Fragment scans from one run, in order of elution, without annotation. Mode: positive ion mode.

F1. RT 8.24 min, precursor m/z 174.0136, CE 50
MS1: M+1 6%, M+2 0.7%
41.6174 (I=13); 56.2345 (I=15); 72.5375 (I=16); 108.8427 (I=15); 114.8974 (I=16); 140.7855 (I=15); 174.0135 (I=100)

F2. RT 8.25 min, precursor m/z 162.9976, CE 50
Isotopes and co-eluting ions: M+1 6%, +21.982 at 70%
48.5516 (I=13); 62.9817 (I=100); 67.8842 (I=12)

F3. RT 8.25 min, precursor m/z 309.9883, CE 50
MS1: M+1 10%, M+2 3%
61.0403 (I=3); 67.0522 (I=3); 90.9769 (I=8); 174.0136 (I=100); 195.9951 (I=22); 214.0057 (I=3)

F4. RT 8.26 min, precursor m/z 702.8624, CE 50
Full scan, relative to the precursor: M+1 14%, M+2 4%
90.9765 (I=100); 158.9640 (I=43); 226.9514 (I=83)

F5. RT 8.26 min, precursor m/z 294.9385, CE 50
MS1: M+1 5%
77.6598 (I=4); 90.2635 (I=5); 90.9765 (I=100); 92.0291 (I=4); 102.8250 (I=5); 158.9641 (I=10); 228.4052 (I=52); 228.4371 (I=25)

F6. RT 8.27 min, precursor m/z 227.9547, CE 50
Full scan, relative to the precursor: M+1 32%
72.0808 (I=6); 84.0808 (I=5); 90.9765 (I=100); 91.9800 (I=50); 99.0918 (I=4); 165.8590 (I=4); 211.1441 (I=12)

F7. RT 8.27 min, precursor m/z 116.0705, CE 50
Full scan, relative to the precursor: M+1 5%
70.0650 (I=100); 116.0705 (I=22)

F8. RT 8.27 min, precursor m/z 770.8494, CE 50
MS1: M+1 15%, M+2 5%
90.9765 (I=91); 158.9639 (I=46); 226.9514 (I=100)

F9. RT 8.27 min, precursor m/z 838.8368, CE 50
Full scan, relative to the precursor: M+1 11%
90.9765 (I=78); 158.9639 (I=44); 226.9514 (I=100); 362.9277 (I=7)

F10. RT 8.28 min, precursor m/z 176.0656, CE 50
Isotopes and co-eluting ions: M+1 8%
70.2800 (I=17); 70.2901 (I=17); 116.3511 (I=18); 128.7763 (I=17); 176.0655 (I=100)

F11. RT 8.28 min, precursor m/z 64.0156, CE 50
64.0156 (I=100)

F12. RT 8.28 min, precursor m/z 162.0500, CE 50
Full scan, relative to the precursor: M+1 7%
43.3589 (I=19); 56.3056 (I=18); 82.2906 (I=19); 120.1208 (I=21); 140.3313 (I=18); 150.8398 (I=20); 162.0500 (I=100)

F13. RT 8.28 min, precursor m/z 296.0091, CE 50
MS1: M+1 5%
53.9229 (I=3); 160.0343 (I=100); 233.9072 (I=3); 282.0355 (I=3)

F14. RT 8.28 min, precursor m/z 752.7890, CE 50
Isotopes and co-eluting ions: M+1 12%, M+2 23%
80.9478 (I=89); 82.9447 (I=68); 90.9766 (I=100); 158.9644 (I=30); 191.9253 (I=11); 216.9232 (I=65); 218.9192 (I=59); 226.9512 (I=57); 515.0156 (I=13)

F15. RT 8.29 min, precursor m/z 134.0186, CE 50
42.5180 (I=49); 44.6650 (I=50); 44.7360 (I=44); 50.3356 (I=44); 56.0876 (I=42); 61.4251 (I=43); 63.7400 (I=48); 103.0554 (I=48); 134.0187 (I=100)

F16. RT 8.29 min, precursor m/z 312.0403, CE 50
57.2748 (I=7); 60.3829 (I=6); 94.6176 (I=9); 124.2492 (I=6); 126.9624 (I=7); 176.0658 (I=100); 179.0184 (I=6); 228.4031 (I=27); 228.4348 (I=21)

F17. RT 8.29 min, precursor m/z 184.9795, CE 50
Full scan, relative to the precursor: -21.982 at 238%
62.9817 (I=100); 72.0800 (I=41); 184.9795 (I=54)

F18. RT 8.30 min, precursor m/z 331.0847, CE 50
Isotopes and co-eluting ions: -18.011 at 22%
62.9817 (I=56); 148.1783 (I=17); 162.0510 (I=30); 233.0876 (I=79); 263.0982 (I=100)

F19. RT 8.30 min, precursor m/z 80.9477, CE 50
55.8424 (I=1); 57.6497 (I=1); 62.0627 (I=1); 69.5782 (I=1); 80.9477 (I=100)

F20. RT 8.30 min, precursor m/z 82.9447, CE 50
42.0338 (I=4); 42.2669 (I=3); 48.3669 (I=3); 48.6593 (I=3); 70.2683 (I=4); 73.5204 (I=3); 82.9448 (I=100)

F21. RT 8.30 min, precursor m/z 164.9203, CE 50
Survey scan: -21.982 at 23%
91.0450 (I=27); 95.0492 (I=77); 123.0447 (I=81); 153.1131 (I=30); 164.9214 (I=100)

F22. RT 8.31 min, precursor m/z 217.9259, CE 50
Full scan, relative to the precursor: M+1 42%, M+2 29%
50.4162 (I=12); 53.7151 (I=12); 60.5776 (I=12); 66.4025 (I=12); 80.9477 (I=100); 90.9766 (I=16); 114.1913 (I=12); 155.8892 (I=12)

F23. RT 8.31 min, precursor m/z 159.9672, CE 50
52.3877 (I=55); 53.3294 (I=43); 65.7211 (I=39); 75.7885 (I=44); 90.9768 (I=69); 91.9802 (I=100)

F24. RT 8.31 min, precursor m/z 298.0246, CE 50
83.3045 (I=14); 113.9949 (I=12); 162.0502 (I=100); 174.4527 (I=13); 228.4071 (I=34); 228.4575 (I=11)

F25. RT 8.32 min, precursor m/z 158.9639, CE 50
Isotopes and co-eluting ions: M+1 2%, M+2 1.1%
90.9766 (I=100)

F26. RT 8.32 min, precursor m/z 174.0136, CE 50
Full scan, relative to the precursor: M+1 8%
41.3768 (I=90); 43.2591 (I=85); 43.7947 (I=88); 44.2027 (I=85); 165.8913 (I=100)

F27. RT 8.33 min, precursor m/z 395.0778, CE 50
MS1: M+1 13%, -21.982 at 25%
62.9816 (I=51); 73.9057 (I=5); 80.9481 (I=5); 82.9450 (I=12); 90.8733 (I=5); 168.0278 (I=4); 176.0664 (I=16); 195.9958 (I=45); 214.0066 (I=9); 223.9916 (I=8); 309.0806 (I=18); 327.0905 (I=100)

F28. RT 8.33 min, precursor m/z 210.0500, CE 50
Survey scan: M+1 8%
86.7576 (I=30); 89.7871 (I=31); 90.8401 (I=27); 95.2894 (I=37); 118.3446 (I=33); 140.6130 (I=31); 151.4944 (I=32); 210.0506 (I=100)

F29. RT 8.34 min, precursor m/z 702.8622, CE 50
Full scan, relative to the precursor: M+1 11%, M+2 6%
80.9480 (I=31); 90.9765 (I=100); 158.9640 (I=44); 226.9512 (I=87); 406.3247 (I=9)

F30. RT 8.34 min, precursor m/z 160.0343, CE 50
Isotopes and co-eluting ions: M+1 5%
41.3536 (I=10); 41.6345 (I=8); 43.2505 (I=6); 44.2664 (I=7); 57.2633 (I=7); 68.0342 (I=7); 84.0340 (I=9); 85.5564 (I=7); 111.2359 (I=7); 123.3111 (I=9); 142.4573 (I=8); 160.0345 (I=100)

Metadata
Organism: Escherichia coli
Acquired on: Thermo Orbitrap Exploris 240
Treatment: untreated growth control
Material: culture supernatant
Strain: clinical isolate
Time: 0 h
Title: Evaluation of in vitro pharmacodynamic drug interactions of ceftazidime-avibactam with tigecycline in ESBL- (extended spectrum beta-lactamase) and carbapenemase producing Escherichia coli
